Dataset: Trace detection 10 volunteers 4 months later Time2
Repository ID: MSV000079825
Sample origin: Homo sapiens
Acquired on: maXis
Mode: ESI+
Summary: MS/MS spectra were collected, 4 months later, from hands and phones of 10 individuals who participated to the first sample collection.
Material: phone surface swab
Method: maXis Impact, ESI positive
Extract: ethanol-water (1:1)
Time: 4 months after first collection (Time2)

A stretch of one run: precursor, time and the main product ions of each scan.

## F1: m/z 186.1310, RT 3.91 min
peak_mz	Abund
99.063	36
100.969	41
117.980	36
119.972	74
125.079	39
125.132	43
127.091	49
129.971	36
145.104	92
145.123	54
162.011	46
163.117	100
164.061	46
166.040	47
181.125	83
181.990	41
184.085	43
186.131	59

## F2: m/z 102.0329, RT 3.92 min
peak_mz	Abund
79.017	90
82.999	19
83.062	21
88.022	100
89.026	16
90.889	6
90.924	5
97.027	17
99.946	7
100.034	18

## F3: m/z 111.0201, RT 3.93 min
peak_mz	Abund
79.003	100
79.017	79
88.021	61
91.007	56
91.028	83
92.948	92
97.027	79
99.017	58
100.006	67

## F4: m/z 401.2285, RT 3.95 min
peak_mz	Abund
91.053	8
109.096	7
132.058	8
153.052	8
211.174	8
230.044	8
243.129	8
245.113	8
250.117	8
250.186	8
261.152	7
289.144	7
329.688	7
359.197	11
385.116	7
393.700	8
399.202	8
401.229	100

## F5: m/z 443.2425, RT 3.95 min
peak_mz	Abund
97.066	13
119.085	13
122.037	13
127.081	18
133.084	25
144.096	19
149.023	13
166.089	13
210.117	14
219.146	13
301.175	13
425.304	18
426.311	17
427.195	14
434.270	17
441.230	23
441.298	25
443.243	100

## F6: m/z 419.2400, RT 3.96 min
peak_mz	Abund
118.086	22
132.979	22
182.076	19
187.106	21
201.131	19
209.083	21
218.155	21
247.030	19
273.138	17
287.120	17
308.108	17
327.178	17
345.208	24
357.123	17
377.120	17
417.167	23
417.222	59
419.241	100

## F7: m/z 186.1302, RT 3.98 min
peak_mz	Abund
98.964	30
99.059	44
100.931	37
109.102	39
125.103	36
127.094	98
128.959	34
139.071	37
143.957	75
143.998	36
145.105	89
163.114	100
163.975	30
164.115	58
165.108	31
170.117	37
174.054	38
186.133	39

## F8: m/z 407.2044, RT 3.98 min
peak_mz	Abund
89.058	22
127.074	22
135.115	21
149.094	19
157.086	21
157.134	22
193.101	20
215.059	20
227.127	29
237.094	21
245.133	22
387.202	62
388.187	34
388.200	25
388.235	42
405.177	22
405.235	79
407.205	100

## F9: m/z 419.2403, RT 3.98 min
peak_mz	Abund
99.043	22
135.048	22
183.117	26
241.085	22
249.149	24
259.088	22
265.148	23
276.801	26
313.088	22
321.131	25
345.201	29
346.203	29
361.199	27
373.227	30
382.250	23
417.225	77
417.307	30
419.239	100

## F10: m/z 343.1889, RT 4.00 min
peak_mz	Abund
77.043	23
95.051	23
109.100	25
113.094	21
119.085	22
181.055	31
183.093	22
201.136	25
215.058	32
249.164	22
282.214	42
291.120	27
292.119	22
301.116	21
310.165	22
325.210	36
326.224	23
343.192	100

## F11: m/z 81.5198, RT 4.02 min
peak_mz	Abund
79.017	100

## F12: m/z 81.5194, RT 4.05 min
peak_mz	Abund
79.016	100
79.522	25
81.519	10

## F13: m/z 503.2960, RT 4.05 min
peak_mz	Abund
89.065	12
102.064	13
124.076	16
133.086	16
152.068	14
153.093	13
155.096	12
177.116	18
196.082	16
210.114	12
229.124	12
231.126	14
429.262	18
444.281	12
500.269	15
501.207	14
501.285	31
503.293	100

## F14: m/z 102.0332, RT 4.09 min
peak_mz	Abund
79.018	100
82.019	19
84.956	17
88.023	91
91.026	23
97.028	44
98.024	23
100.033	50

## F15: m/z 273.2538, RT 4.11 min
peak_mz	Abund
102.095	3
155.142	4
168.084	4
181.063	3
181.087	6
205.106	8
212.201	100
213.108	4
213.203	26
228.122	3
229.109	4
237.140	6
246.142	16
246.180	5
255.153	21
264.156	10
265.160	3
273.254	69

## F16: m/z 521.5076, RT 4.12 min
peak_mz	Abund
97.062	40
173.097	43
197.115	41
225.086	47
241.073	40
355.750	44
464.267	44
498.486	100
502.940	57
503.289	52
510.443	39
510.611	40
510.763	40
513.104	48
515.939	54
516.948	42
519.289	78
519.657	40

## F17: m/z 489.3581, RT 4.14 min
peak_mz	Abund
105.068	100
107.087	64
109.064	62
117.070	51
125.100	69
143.088	55
147.117	78
149.130	55
151.112	49
173.080	53
173.100	67
183.114	82
185.129	56
211.143	70
435.318	53
457.167	52
487.256	66
487.300	51

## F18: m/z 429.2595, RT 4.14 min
peak_mz	Abund
123.082	5
147.120	4
175.082	6
215.103	6
244.157	5
325.230	5
329.164	7
343.172	6
385.245	6
405.260	5
411.266	4
412.249	5
413.217	9
422.683	4
427.210	6
427.247	17
427.747	4
429.260	100

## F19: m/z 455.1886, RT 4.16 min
peak_mz	Abund
102.070	5
125.093	5
133.086	5
135.043	5
145.103	5
157.099	5
171.121	5
181.088	5
184.080	5
199.109	6
243.126	6
351.167	5
417.222	6
453.205	11
453.242	10
453.258	9
453.332	17
455.190	100

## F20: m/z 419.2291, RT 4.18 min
peak_mz	Abund
97.100	28
111.082	23
129.056	28
153.095	23
157.084	27
171.101	21
183.098	22
191.068	21
201.113	44
213.111	65
227.129	68
231.126	36
232.127	25
245.137	68
345.197	33
383.209	30
401.217	100
402.218	19

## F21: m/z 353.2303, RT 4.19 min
peak_mz	Abund
99.043	5
119.083	4
152.108	4
153.093	4
163.112	7
203.111	8
243.203	5
249.114	5
281.175	6
299.233	5
303.113	5
308.150	5
319.199	5
334.241	5
337.215	5
342.129	5
351.174	5
353.232	100

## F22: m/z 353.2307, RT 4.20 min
peak_mz	Abund
89.062	6
121.098	5
123.083	7
153.027	6
159.083	6
194.053	6
214.093	6
231.192	6
235.118	6
270.097	7
274.059	5
279.247	6
292.942	7
295.677	6
298.136	6
351.179	6
351.216	5
353.229	100

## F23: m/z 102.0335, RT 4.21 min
peak_mz	Abund
79.016	100
84.980	17
87.996	14
88.023	52
88.953	7
91.026	10
97.027	30
100.032	23

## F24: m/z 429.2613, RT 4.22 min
peak_mz	Abund
80.050	3
89.062	2
99.043	2
109.068	3
150.106	2
172.103	2
211.072	2
227.130	3
289.079	3
291.211	2
329.170	3
356.742	3
387.172	3
411.189	2
411.245	3
418.214	2
427.231	23
429.261	100

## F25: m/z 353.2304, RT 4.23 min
peak_mz	Abund
109.104	5
111.080	6
146.060	5
227.044	5
230.068	6
273.197	6
280.202	6
282.064	5
289.106	6
293.107	6
296.205	6
333.181	6
334.701	6
335.175	5
335.208	6
339.755	6
350.902	7
353.230	100

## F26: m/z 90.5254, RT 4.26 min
peak_mz	Abund
79.000	30
79.017	57
79.888	16
88.022	100

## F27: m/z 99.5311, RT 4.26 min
peak_mz	Abund
79.014	77
88.002	71
88.023	100
89.001	94

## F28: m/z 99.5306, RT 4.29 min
peak_mz	Abund
79.014	58
80.990	18
83.035	59
88.024	100
96.012	8
97.006	60
97.033	59

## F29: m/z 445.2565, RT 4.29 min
peak_mz	Abund
95.084	21
165.072	20
170.112	19
195.106	30
199.122	20
219.120	23
229.112	19
234.158	23
245.112	52
255.099	20
273.154	21
329.176	41
346.194	19
359.220	30
361.244	22
399.155	25
443.239	50
445.251	100

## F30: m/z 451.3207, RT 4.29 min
peak_mz	Abund
93.069	58
97.073	65
105.071	91
107.087	100
131.083	73
133.098	85
137.100	59
147.115	73
149.096	94
159.108	70
163.145	60
173.136	61
183.119	75
201.128	81
206.106	79
307.242	60
427.249	79
451.320	68

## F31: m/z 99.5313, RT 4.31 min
peak_mz	Abund
79.015	100
88.024	51
97.011	38
97.029	71
98.008	24

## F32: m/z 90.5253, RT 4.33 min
peak_mz	Abund
79.018	60
87.886	40
88.024	100
88.045	15

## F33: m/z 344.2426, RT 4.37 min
peak_mz	Abund
97.104	73
102.070	77
147.115	71
172.059	80
174.081	72
179.102	75
191.103	68
199.025	66
209.055	67
210.120	71
213.119	66
223.139	66
236.096	67
309.183	100
313.060	82
326.236	76
338.169	68
344.246	98

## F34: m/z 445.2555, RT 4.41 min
peak_mz	Abund
105.068	10
107.085	11
131.087	14
138.092	10
182.117	10
189.126	25
213.043	12
219.139	11
246.116	14
259.131	10
267.136	11
272.149	10
275.089	11
329.175	14
386.250	10
413.237	24
443.245	32
445.257	100

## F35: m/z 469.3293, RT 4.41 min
peak_mz	Abund
102.067	41
147.114	69
156.090	41
161.096	64
163.113	47
173.137	60
175.152	52
209.049	57
259.127	43
283.083	52
301.091	59
319.104	47
325.155	43
395.261	53
433.319	57
449.300	52
451.323	42
467.276	100

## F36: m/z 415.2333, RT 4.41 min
peak_mz	Abund
97.098	27
111.044	15
125.099	21
139.114	16
141.126	18
147.065	16
160.119	16
171.101	33
206.075	17
227.126	15
242.113	31
306.169	16
332.194	20
333.857	17
339.140	17
382.064	16
413.207	39
415.233	100

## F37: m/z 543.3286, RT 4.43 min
peak_mz	Abund
259.123	6
263.130	7
287.169	6
343.187	7
345.205	15
369.151	15
395.169	10
427.243	16
429.259	17
471.272	6
498.499	8
507.497	24
512.307	7
525.322	9
528.365	6
541.226	100
541.307	19
543.327	80

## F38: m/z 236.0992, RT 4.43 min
peak_mz	Abund
97.100	26
125.096	18
149.133	19
162.056	22
178.116	33
183.842	16
185.086	20
191.151	20
203.086	23
204.063	17
209.047	38
214.091	25
217.036	19
225.102	19
227.063	45
228.077	19
229.993	18
236.099	100

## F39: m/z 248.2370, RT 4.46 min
peak_mz	Abund
91.056	18
95.086	8
121.008	8
136.116	7
156.175	17
157.167	7
166.081	8
171.076	7
174.069	7
185.110	7
191.117	7
199.064	7
207.099	7
227.095	7
228.131	8
237.103	8
241.184	7
248.238	100

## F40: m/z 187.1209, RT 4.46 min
peak_mz	Abund
93.071	83
96.090	64
96.958	32
116.949	79
119.981	64
127.099	62
128.963	54
136.032	62
145.133	74
145.934	64
147.055	75
147.932	67
162.975	53
163.051	100
166.074	21
171.102	71
176.084	76
181.952	74

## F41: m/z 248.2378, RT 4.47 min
peak_mz	Abund
91.055	15
92.052	8
116.006	8
136.114	10
155.919	6
156.174	10
156.202	6
157.176	10
174.075	11
176.116	7
188.917	8
189.172	11
193.115	8
209.135	8
217.130	10
227.131	10
241.113	8
248.238	100

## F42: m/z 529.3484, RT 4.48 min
peak_mz	Abund
102.076	5
105.070	5
107.085	10
119.085	5
125.106	5
167.122	5
177.079	5
188.098	5
225.034	4
240.101	5
244.129	5
351.294	5
448.221	6
500.225	5
511.341	7
526.324	5
527.330	45
529.350	100

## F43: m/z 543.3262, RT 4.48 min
peak_mz	Abund
102.072	6
173.085	14
305.199	5
307.106	6
323.123	8
343.191	6
427.241	7
429.260	23
438.745	6
471.283	7
498.486	8
508.009	9
510.007	8
511.299	8
525.293	8
541.227	40
541.309	18
543.327	100

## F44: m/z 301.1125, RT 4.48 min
peak_mz	Abund
137.058	22
138.048	26
160.058	20
201.058	20
203.021	20
204.034	20
205.992	23
210.068	27
224.079	22
237.091	34
238.085	27
239.090	24
242.199	21
254.130	23
257.062	22
284.220	35
292.177	20
301.112	100

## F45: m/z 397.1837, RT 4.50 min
peak_mz	Abund
87.047	10
93.075	9
117.091	10
119.024	10
121.065	10
135.124	9
173.121	9
184.118	10
185.118	11
242.147	9
325.165	14
326.193	10
334.141	10
369.675	9
379.272	10
382.687	11
395.171	10
397.186	100

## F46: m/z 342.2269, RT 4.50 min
peak_mz	Abund
97.100	55
125.059	47
127.092	50
147.118	53
163.150	52
172.117	45
193.090	51
193.154	50
203.109	45
209.121	56
213.160	56
217.080	51
249.183	45
251.201	74
280.229	45
288.082	49
324.176	55
326.239	100

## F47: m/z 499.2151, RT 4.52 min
peak_mz	Abund
95.084	4
125.099	5
171.081	4
217.105	6
221.107	4
252.136	5
275.161	5
283.119	8
291.167	4
304.153	4
345.198	7
385.190	5
413.180	8
439.196	9
439.295	4
483.282	4
497.251	4
499.216	100

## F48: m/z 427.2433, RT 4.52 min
peak_mz	Abund
119.089	14
150.138	10
170.107	10
175.151	8
185.110	8
221.160	8
227.159	9
268.155	9
273.158	9
279.203	12
295.202	8
323.277	9
382.399	9
411.239	10
424.756	11
425.238	13
425.277	14
427.249	100

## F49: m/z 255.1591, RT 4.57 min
peak_mz	Abund
109.117	26
121.960	23
130.062	25
149.104	21
152.157	26
175.111	25
184.991	24
194.070	22
195.137	81
196.142	41
199.068	31
199.121	26
206.118	28
209.092	26
221.107	26
236.099	25
237.144	32
255.160	100

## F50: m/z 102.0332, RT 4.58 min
peak_mz	Abund
78.913	9
79.018	93
80.016	12
88.023	100
88.066	5
89.023	12
89.066	12
91.028	16
97.029	23
98.922	4
99.051	7
100.033	22

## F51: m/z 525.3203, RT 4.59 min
peak_mz	Abund
97.055	3
101.060	3
151.017	3
173.092	5
175.114	3
188.150	3
195.092	3
231.141	3
247.120	3
287.025	3
300.160	3
317.173	3
329.255	3
444.428	3
489.538	3
523.225	5
523.316	3
525.316	100

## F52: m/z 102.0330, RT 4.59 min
peak_mz	Abund
79.017	100
80.015	15
80.048	4
84.957	12
88.024	60
88.075	12
90.960	5
91.026	17
97.026	12
100.033	17

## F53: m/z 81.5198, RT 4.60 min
peak_mz	Abund
79.014	100
79.517	46

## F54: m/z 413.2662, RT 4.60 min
peak_mz	Abund
95.085	22
123.046	22
132.083	23
193.164	22
264.112	21
266.141	22
275.134	21
303.140	21
312.149	23
321.180	23
379.179	22
392.182	21
395.135	21
406.924	22
410.739	22
411.204	27
411.268	35
413.269	100

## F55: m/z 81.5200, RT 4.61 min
peak_mz	Abund
79.018	100
79.042	10
79.519	46
79.545	23
80.015	47

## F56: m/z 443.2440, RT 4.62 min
peak_mz	Abund
108.084	20
175.145	17
198.089	18
201.170	19
206.961	18
240.232	25
253.078	18
254.159	18
329.177	24
339.653	17
343.183	22
343.210	17
356.253	18
371.205	17
384.222	17
441.218	48
441.241	24
443.238	100

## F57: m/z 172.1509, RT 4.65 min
peak_mz	Abund
88.013	16
88.953	15
104.067	11
114.088	29
115.080	12
122.090	18
128.107	32
130.005	14
132.002	36
142.124	13
143.122	16
150.013	29
151.072	17
154.991	7
156.139	14
172.151	100

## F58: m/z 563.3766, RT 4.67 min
peak_mz	Abund
173.139	6
248.063	5
257.811	5
305.174	6
328.248	5
345.195	10
404.243	8
429.245	7
447.277	8
507.987	5
510.246	6
527.325	8
528.319	7
556.609	5
560.330	7
561.223	5
561.328	24
563.378	100

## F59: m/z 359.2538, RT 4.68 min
peak_mz	Abund
86.056	16
87.099	23
115.086	100
116.069	46
133.094	31
151.075	26
159.084	17
175.051	17
177.094	19
215.138	17
226.216	95
227.219	19
287.268	40
297.254	34
299.272	18
309.168	18
341.240	47
342.238	20

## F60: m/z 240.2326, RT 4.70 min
peak_mz	Abund
109.102	8
113.058	9
114.100	8
129.040	8
134.051	10
157.079	8
163.094	8
186.111	9
195.122	8
200.133	11
201.086	8
210.215	8
221.152	9
226.120	10
226.214	14
227.218	9
237.113	9
240.232	100
